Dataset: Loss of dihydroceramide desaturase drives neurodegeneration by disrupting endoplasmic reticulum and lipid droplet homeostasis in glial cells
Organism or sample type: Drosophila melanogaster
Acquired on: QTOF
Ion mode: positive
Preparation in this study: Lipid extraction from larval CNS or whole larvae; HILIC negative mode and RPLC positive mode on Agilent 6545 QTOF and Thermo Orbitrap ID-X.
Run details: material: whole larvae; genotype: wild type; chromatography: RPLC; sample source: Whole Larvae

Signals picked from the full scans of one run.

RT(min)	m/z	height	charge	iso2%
1.18	1214.575	9.1e3	-	-
1.18	1219.571	8.6e3	-	-
1.18	1268.167	7.6e3	1	61
1.18	1584.703	7.3e3	2	-
1.18	1580.446	7.3e3	2	-
1.18	1257.614	7.2e3	-	-
1.18	1261.353	6.1e3	-	-
1.18	1268.566	5.3e3	1	51
1.18	1261.754	4.9e3	-	-
1.18	1256.838	4.5e3	-	-
1.18	1065.881	4.4e3	-	-
1.18	1584.453	4.1e3	2	-
1.18	1282.657	3.5e3	-	-
1.18	1527.713	3.3e3	2	-
1.18	1576.692	3.3e3	-	-
1.18	1586.447	3.2e3	-	-
1.18	1592.679	3.0e3	-	-
1.18	1018.140	3.0e3	-	-
1.18	1589.209	2.8e3	-	-
1.18	1223.364	2.7e3	-	-
1.18	1279.649	2.6e3	-	-
1.18	1279.051	2.6e3	-	-
1.19	1512.467	7.0e3	2	-
1.19	1264.350	5.9e3	1	-
1.19	1062.710	5.7e3	-	-
1.19	1261.621	4.6e3	-	-
1.19	1063.043	4.3e3	-	-
1.19	1274.743	4.3e3	2	-
1.19	1520.979	4.3e3	2	-
1.19	1261.222	4.0e3	3	-
1.19	1269.359	3.7e3	1	-
1.19	1278.731	3.6e3	-	-
1.19	1262.030	3.6e3	-	-
1.19	1261.827	3.5e3	-	-
1.19	1269.755	3.4e3	-	-
1.19	1048.197	3.3e3	-	-
1.19	1278.937	3.3e3	-	-
1.19	1592.932	2.8e3	-	-
1.20	1566.936	5.7e3	2	-
1.20	1275.049	5.7e3	-	-
1.20	1046.869	4.5e3	3	-
1.20	1062.545	4.1e3	3	-
1.20	1267.761	3.8e3	-	-
1.20	1256.241	3.8e3	-	-
1.20	1566.689	3.2e3	2	-
1.20	1043.699	2.8e3	-	-
1.20	1571.445	2.7e3	1	-
1.20	1241.392	2.7e3	-	-
1.20	1066.546	2.6e3	-	-
1.20	1576.782	2.5e3	-	-
1.20	1274.647	2.4e3	1	-
1.20	1581.782	2.4e3	-	-
1.20	1252.436	8.4e3	-	-
1.20	1257.454	8.1e3	-	-
1.20	1257.035	5.7e3	1	-
1.20	1274.849	5.0e3	-	-
1.20	1261.426	3.7e3	-	-
1.20	1257.828	3.5e3	-	-
1.20	1260.208	2.8e3	-	-
1.20	1252.237	2.8e3	-	-
1.20	1570.048	2.7e3	1	-
1.20	1575.547	2.7e3	1	-
1.20	945.775	2.6e3	-	-
1.20	1581.036	2.4e3	1	-
1.21	1043.865	9.5e3	3	-
1.21	1257.232	6.7e3	-	-
1.21	1047.036	5.6e3	2	-
1.21	1275.450	4.3e3	-	-
1.21	1047.370	4.1e3	3	-
1.21	1256.638	3.5e3	-	-
1.21	945.526	2.9e3	-	-
1.21	1180.572	2.8e3	-	-
1.21	1262.219	2.7e3	-	-
1.21	1571.540	2.2e3	-	-
1.21	1520.726	2.2e3	-	-
1.21	1570.301	2.0e3	1	-
1.22	1256.042	3.4e3	-	-
1.22	1260.878	3.3e3	-	-
1.22	980.483	3.0e3	-	-
1.22	1054.169	2.7e3	-	-
1.22	1075.160	2.6e3	-	-
1.22	1190.565	2.3e3	2	-
1.22	1017.963	2.2e3	-	-
1.22	1016.233	2.2e3	-	-
1.23	1512.213	3.2e3	-	-
1.23	425.214	1.9e3	-	-
1.24	1256.441	3.4e3	-	-
1.24	1179.569	3.0e3	2	-
1.24	1083.385	2.7e3	-	-
1.24	1018.055	2.2e3	-	-
1.24	903.322	2.1e3	-	-
1.24	1264.886	2.0e3	-	-
1.24	1439.192	1.9e3	-	-
1.24	943.432	1.7e3	-	-
1.25	1083.583	4.2e3	-	-
1.25	1083.788	3.8e3	-	-
1.25	1083.988	3.1e3	-	-
1.25	980.235	3.0e3	-	-
1.25	104.134	2.9e3	-	-
1.25	1274.009	2.3e3	-	-
1.25	1120.565	2.2e3	-	-
1.25	866.445	2.0e3	-	-
1.25	170.118	2.0e3	-	-
1.25	1491.441	2.0e3	-	-
1.25	1017.146	1.9e3	-	-
1.25	1317.461	1.7e3	-	-
1.25	912.420	7.9e3	2	-
1.25	841.906	4.8e3	2	-
1.25	806.035	4.8e3	-	-
1.25	608.615	3.7e3	-	-
1.25	1354.229	3.4e3	-	-
1.25	1054.372	2.6e3	-	-
1.25	1164.809	2.5e3	-	-
1.25	798.365	1.9e3	2	-
1.26	784.053	7.5e3	-	-
1.26	630.370	6.4e3	3	-
1.26	1272.036	6.3e3	1	-
1.26	1271.035	5.3e3	2	-
1.26	746.097	4.7e3	-	-
1.26	126.055	4.3e3	-	-
1.26	1272.541	3.2e3	-	-
1.26	1328.782	3.0e3	-	-
1.26	849.938	2.9e3	2	-
1.26	401.061	2.8e3	-	-
1.26	1120.359	2.5e3	-	-
1.26	1354.728	2.4e3	-	-
1.26	903.155	2.2e3	3	-
1.26	1242.733	1.9e3	-	-
1.26	1273.523	1.9e3	-	-
1.26	945.051	1.8e3	-	-
1.26	1190.000	1.8e3	-	-
1.26	1035.609	1.7e3	-	-
1.26	1466.708	1.5e3	3	-
1.27	138.055	9.4e3	-	-
1.27	144.066	9.2e3	-	-
1.27	405.010	7.1e3	-	-
1.27	1262.523	4.3e3	2	-
1.27	840.080	4.2e3	-	-
1.27	913.423	4.0e3	-	-
1.27	744.082	3.9e3	-	-
1.27	168.066	3.2e3	-	-
1.27	96.045	3.1e3	-	-
1.27	810.132	2.8e3	-	-
1.27	1084.190	2.8e3	-	-
1.27	422.036	2.6e3	-	-
1.27	665.312	2.6e3	-	-
1.27	1353.978	2.3e3	2	-
1.27	1165.556	2.2e3	-	-
1.27	584.089	2.1e3	-	-
1.27	155.129	1.9e3	-	-
1.27	1467.544	1.8e3	-	-
1.27	978.479	1.8e3	-	-
1.27	1103.536	1.8e3	-	-
1.28	768.536	8.0e3	1	-
1.28	1271.193	4.2e3	3	-
1.28	608.950	4.0e3	3	-
1.28	1101.034	2.3e3	-	-
1.28	1030.161	2.2e3	-	-
1.28	1280.049	2.2e3	-	-
1.28	1466.875	2.1e3	2	-
1.28	1327.642	2.1e3	-	-
1.28	1324.206	2.0e3	-	-
1.28	443.874	2.0e3	-	-
1.28	630.823	1.8e3	-	-
1.28	623.816	1.8e3	-	-
1.28	902.986	1.7e3	2	-
1.29	786.164	6.4e3	1	-
1.29	613.159	6.0e3	1	-
1.29	235.653	4.6e3	-	-
1.29	188.117	4.1e3	-	-
1.29	688.154	3.7e3	-	-
1.29	302.197	2.7e3	-	-
1.29	252.072	2.3e3	-	-
1.29	441.332	2.2e3	-	-
1.29	221.169	2.0e3	-	-
1.29	645.842	1.8e3	-	-
1.29	287.244	1.7e3	-	-
1.30	925.156	6.1e3	1	-
1.30	438.011	5.5e3	-	-
1.30	470.297	4.0e3	-	-
1.30	170.165	3.8e3	-	-
1.30	279.686	3.5e3	-	-
1.30	1194.815	3.4e3	-	-
1.30	1194.939	3.4e3	-	-
1.30	1130.171	3.2e3	-	-
1.30	642.391	3.1e3	-	-
1.30	748.298	2.7e3	-	-
1.30	889.903	2.7e3	1	-
1.30	660.325	2.6e3	-	-
1.30	321.701	2.5e3	-	-
1.30	350.229	6.1e3	-	-
1.30	260.053	6.0e3	-	-
1.30	424.194	4.5e3	-	-
1.30	489.241	3.6e3	-	-
1.30	438.212	3.1e3	-	-
1.30	689.076	3.0e3	-	-
1.30	355.234	2.8e3	-	-
1.30	273.229	2.7e3	-	-
1.30	675.335	1.9e3	-	-
1.30	1365.502	1.7e3	-	-
1.31	276.119	1.1e4	-	-
1.31	206.153	9.4e3	2	-
1.31	364.065	8.8e3	-	-
1.31	596.114	8.4e3	-	-
1.31	279.156	8.2e3	-	-
1.31	137.047	7.8e3	-	-
1.31	784.127	7.8e3	-	-
1.31	91.054	7.8e3	-	-
1.31	273.145	7.2e3	1	-
1.31	1255.049	7.1e3	-	-
1.31	261.037	6.8e3	-	-
1.31	319.161	6.1e3	-	-
1.31	227.011	5.8e3	-	-
1.31	288.228	5.6e3	-	-
1.31	1132.540	5.2e3	2	-
1.31	277.141	5.1e3	-	-
1.31	928.269	4.8e3	-	-
1.31	112.050	4.6e3	-	-
1.31	119.035	4.6e3	-	-
1.31	198.031	4.6e3	-	-
1.31	610.095	4.2e3	-	-
1.31	552.088	4.0e3	-	-
1.31	117.057	3.9e3	-	-
1.31	609.106	3.8e3	-	-
1.31	97.029	3.6e3	-	-
1.31	152.057	3.3e3	-	-
1.31	783.117	3.1e3	-	-
1.31	447.068	3.1e3	-	-
1.31	684.256	3.1e3	-	-
1.31	225.123	2.8e3	-	-
1.31	247.057	2.8e3	-	-
1.31	279.075	2.7e3	-	-
1.31	318.202	2.5e3	-	-
1.31	185.128	2.3e3	-	-
1.31	317.218	2.2e3	-	-
1.31	460.252	2.2e3	-	-
1.31	684.130	2.2e3	-	-
1.31	516.315	2.0e3	-	-
1.31	503.146	1.8e3	-	-
1.32	286.213	1.0e4	1	-
1.32	522.203	1.0e4	-	-
1.32	109.028	1.0e4	-	-
1.32	173.021	1.0e4	-	-
1.32	233.150	7.3e3	-	-
1.32	304.163	6.2e3	-	-
1.32	324.058	5.9e3	-	-
1.32	351.176	5.7e3	-	-
1.32	158.117	5.6e3	-	-
1.32	436.160	5.2e3	-	-
1.32	207.005	5.0e3	-	-
1.32	244.129	5.0e3	-	-
1.32	268.104	4.5e3	-	-
1.32	352.063	4.4e3	-	-
1.32	219.006	3.6e3	-	-
1.32	191.139	3.5e3	-	-
1.32	106.049	3.4e3	-	-
1.32	337.144	3.3e3	-	-
1.32	469.071	3.1e3	-	-
1.32	81.034	3.0e3	-	-
1.32	221.150	2.8e3	-	-
1.32	248.114	2.8e3	-	-
1.32	445.113	2.6e3	-	-
1.32	201.031	2.6e3	-	-
1.32	302.243	2.6e3	-	-
1.32	88.086	2.5e3	-	-
1.32	408.153	2.5e3	-	-
1.32	244.166	2.4e3	-	-
1.32	1197.573	2.2e3	-	-
1.32	117.102	2.1e3	-	-
1.33	689.211	9.7e3	1	-
1.33	124.087	8.5e3	-	-
1.33	166.063	8.2e3	-	-
1.33	399.145	7.2e3	-	-
1.33	282.120	7.2e3	-	-
1.33	144.102	6.7e3	-	-
1.33	545.069	6.1e3	-	-
1.33	302.135	6.1e3	-	-
1.33	686.097	5.9e3	-	-
1.33	357.056	5.6e3	-	-
1.33	544.060	5.4e3	-	-
1.33	95.060	4.9e3	-	-
1.33	114.102	4.8e3	-	-
1.33	98.096	4.7e3	-	-
1.33	1135.018	4.7e3	2	-
1.33	313.030	4.3e3	-	-
1.33	234.099	4.2e3	-	-
1.33	272.171	4.1e3	-	-
1.33	62.963	4.0e3	-	-
1.33	131.128	3.8e3	-	-
1.33	371.041	3.6e3	-	-
1.33	133.097	3.3e3	-	-
1.33	80.049	3.1e3	-	-
1.33	252.108	3.0e3	-	-
1.33	229.129	2.9e3	-	-
1.33	129.102	2.7e3	-	-
1.33	98.060	2.5e3	-	-
1.33	85.064	2.5e3	-	-
1.33	338.183	2.4e3	-	-
1.33	288.203	2.3e3	-	-
1.33	106.029	2.2e3	-	-
1.33	250.093	2.0e3	-	-
1.33	282.035	1.9e3	-	-
1.33	425.215	1.7e3	-	-
1.34	1146.008	9.2e3	2	-
1.34	144.048	7.1e3	-	-
1.34	626.145	5.4e3	-	-
1.34	300.003	4.9e3	-	-
1.34	432.223	4.8e3	-	-
1.34	230.187	4.5e3	-	-
1.34	325.113	4.1e3	-	-
1.34	304.101	3.5e3	-	-
1.34	150.077	3.3e3	-	-
1.34	625.135	3.2e3	-	-
1.34	115.087	2.5e3	-	-
1.34	346.045	2.4e3	-	-
1.34	97.076	2.0e3	-	-
1.34	126.066	1.5e3	-	-
1.35	305.001	1.0e4	-	-
1.35	245.161	8.3e3	-	-
1.35	102.091	7.8e3	-	-
1.35	296.066	7.3e3	-	-
1.35	648.127	6.7e3	1	-
1.35	331.148	6.3e3	-	-
1.35	290.085	5.5e3	-	-
1.35	647.117	3.7e3	-	-
1.35	707.221	3.0e3	-	-
1.35	221.019	2.8e3	-	-
1.35	1153.997	2.7e3	2	-
1.35	543.132	2.6e3	-	-
1.35	260.990	1.9e3	-	-
1.35	425.971	1.7e3	-	-
1.35	219.083	9.4e3	-	-
1.35	539.218	9.3e3	-	-
1.35	485.064	8.8e3	1	-
1.35	327.994	7.8e3	-	-
1.35	213.075	5.7e3	-	-
1.35	321.985	5.6e3	-	-
1.35	239.111	5.2e3	-	-
1.35	168.963	4.0e3	-	-
1.35	392.035	3.7e3	-	-
1.35	179.090	3.5e3	-	-
1.35	238.967	3.2e3	-	-
1.35	191.075	3.1e3	-	-
1.35	559.101	2.7e3	-	-
1.35	336.225	2.6e3	-	-
1.35	235.057	2.6e3	-	-
1.35	602.143	2.2e3	-	-
1.35	670.109	2.2e3	-	-
1.35	443.094	2.1e3	-	-
1.35	192.075	2.0e3	-	-
1.35	226.952	1.9e3	-	-
1.35	232.959	1.8e3	-	-
1.35	298.993	1.8e3	-	-
1.35	162.955	1.7e3	-	-
1.35	387.089	1.6e3	-	-
1.35	248.149	1.4e3	-	-
1.36	260.027	9.7e3	-	-
1.36	765.180	5.3e3	1	36
1.36	352.055	5.0e3	-	-
1.36	200.040	4.9e3	-	-
1.36	90.976	3.8e3	-	-
1.36	226.105	3.3e3	-	-
1.36	491.052	2.9e3	-	-
1.36	320.975	2.7e3	-	-
1.36	274.090	2.5e3	-	-
1.36	198.100	1.9e3	-	-
1.36	216.923	1.8e3	-	-
1.36	559.038	1.7e3	-	-
1.36	285.996	1.7e3	-	-
1.36	827.177	1.6e3	-	-
1.36	274.043	1.5e3	-	-
1.36	312.066	1.5e3	-	-
1.36	385.954	1.4e3	-	-
1.37	80.947	8.9e3	-	-
1.37	145.049	6.7e3	1	-
1.37	264.014	5.8e3	-	-
1.37	142.948	5.7e3	-	-
1.37	481.022	4.9e3	-	-
1.37	82.945	4.6e3	-	-
1.37	483.020	3.8e3	-	-
1.37	88.076	2.7e3	-	-
1.37	343.967	2.4e3	-	-
1.37	266.011	2.0e3	-	-
1.37	507.035	2.0e3	-	-
1.37	543.022	1.7e3	-	-
1.37	201.170	1.7e3	-	-
1.37	540.980	1.7e3	-	-
1.37	823.138	1.6e3	-	-
1.37	538.983	1.4e3	-	-
1.37	825.137	1.3e3	-	-
1.38	96.921	6.3e3	-	-
1.38	192.159	5.0e3	-	-
1.38	87.044	4.1e3	-	-
1.38	214.006	3.4e3	-	-
1.38	98.918	2.7e3	-	-
1.38	374.038	2.7e3	-	-
1.38	279.988	2.0e3	-	-
1.38	554.956	1.8e3	-	-
1.38	118.122	1.6e3	-	-
1.39	180.903	7.2e3	-	-
